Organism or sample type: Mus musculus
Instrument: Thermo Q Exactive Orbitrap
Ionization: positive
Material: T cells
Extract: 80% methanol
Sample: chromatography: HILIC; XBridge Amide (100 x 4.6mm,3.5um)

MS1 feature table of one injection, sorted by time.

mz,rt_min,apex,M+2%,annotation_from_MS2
768.588,3.67,1.9e6,-,
838.628,3.67,1.1e6,20,
780.552,3.67,8.9e5,-,
784.583,3.70,7.2e6,-,
750.541,3.70,1.1e6,-,
748.526,3.70,1.1e6,-,
758.567,3.73,1.7e7,-,
786.599,3.73,1.4e7,-,
724.527,3.73,2.4e6,19,
744.589,3.73,1.4e6,-,
756.552,3.73,1.2e6,-,
772.582,3.73,1.1e6,-,
774.597,3.73,9.5e5,12,
814.630,3.73,8.9e5,-,
84.285,3.73,6.9e5,-,
772.619,3.73,6.6e5,-,
760.583,3.76,4.2e7,13,
732.553,3.76,3.2e7,-,
788.613,3.76,6.2e6,15,
746.604,3.76,4.8e6,13,
730.537,3.76,3.0e6,-,
746.568,3.76,2.4e6,19,
314.341,3.76,2.4e6,-,
718.573,3.76,2.2e6,-,
752.557,3.76,1.4e6,26,
740.522,3.76,1.2e6,-,
416.228,3.76,1.1e6,-,
766.536,3.76,1.1e6,-,
84.620,3.76,7.8e5,-,
792.552,3.76,6.9e5,-,
81.392,3.76,6.7e5,-,
81.505,3.76,6.2e5,-,
706.537,3.78,1.6e7,10,
734.567,3.78,1.5e7,11,
704.522,3.78,5.0e6,-,
768.551,3.78,2.2e6,19,
720.588,3.78,1.5e6,11,
720.552,3.78,1.3e6,-,
744.552,3.78,1.2e6,-,
692.557,3.78,9.8e5,-,
84.507,3.78,7.7e5,-,
78.503,3.78,6.5e5,-,
393.286,3.81,7.6e6,-,
678.505,3.81,3.5e6,-,
718.537,3.81,1.9e6,-,
702.541,3.81,1.0e6,-,
376.259,3.81,7.1e5,-,
286.310,3.81,6.4e5,-,
716.521,3.81,6.3e5,-,
690.506,3.81,5.8e5,-,
692.521,3.81,5.7e5,-,
284.331,3.84,1.5e7,2,
703.573,3.84,6.8e6,12,
340.393,3.84,6.5e6,-,
524.371,3.84,3.0e6,-,
312.362,3.84,2.6e6,-,
256.300,3.84,2.4e6,-,
298.347,3.84,1.9e6,-,
837.529,3.84,1.6e6,-,
270.315,3.84,1.2e6,-,
388.254,3.84,1.2e6,-,
230.248,3.84,1.1e6,-,
585.374,3.84,1.0e6,-,
354.409,3.84,8.9e5,-,
813.682,3.84,7.6e5,-,
326.378,3.84,7.2e5,-,
482.361,3.84,7.0e5,-,
517.331,3.84,6.6e5,-,
251.128,3.84,6.3e5,-,
332.331,3.84,5.8e5,-,
272.258,3.84,5.7e5,-,
496.340,3.87,8.7e6,-,
522.356,3.87,3.0e6,-,
309.127,3.87,2.0e6,-,
494.324,3.87,1.8e6,-,
432.280,3.87,1.2e6,-,
468.308,3.87,9.8e5,-,
530.288,3.87,9.5e5,-,
482.324,3.87,5.7e5,-,
132.102,3.92,3.0e7,-,
146.165,3.92,1.5e6,-,spermidine; C7H19N3 [M+H]+
122.081,3.92,8.0e5,-,
173.128,3.98,7.9e5,-,
64.016,4.12,7.1e5,-,
146.165,4.17,1.6e6,-,spermidine; C7H19N3 [M+H]+
298.096,4.17,7.0e5,-,5'-methylthioadenosine; C11H15N5O3S [M+H]+
123.055,4.20,2.3e6,-,C6H6N2O [M+H]+
79.990,4.20,1.3e6,-,
166.086,4.23,5.0e6,-,C9H11NO2 [M+H]+
133.105,4.23,2.4e6,-,
86.096,4.23,1.8e6,-,
150.058,4.23,1.4e6,-,Methionine; C5H11NO2S [M+H]+
122.081,4.23,1.0e6,-,
116.071,4.29,5.9e5,-,
166.086,4.32,5.1e6,-,C9H11NO2 [M+H]+
133.105,4.32,2.4e6,-,
90.055,4.40,1.2e6,-,
124.087,4.40,8.7e5,-,
122.081,4.46,1.1e6,-,
81.045,4.69,3.2e6,-,
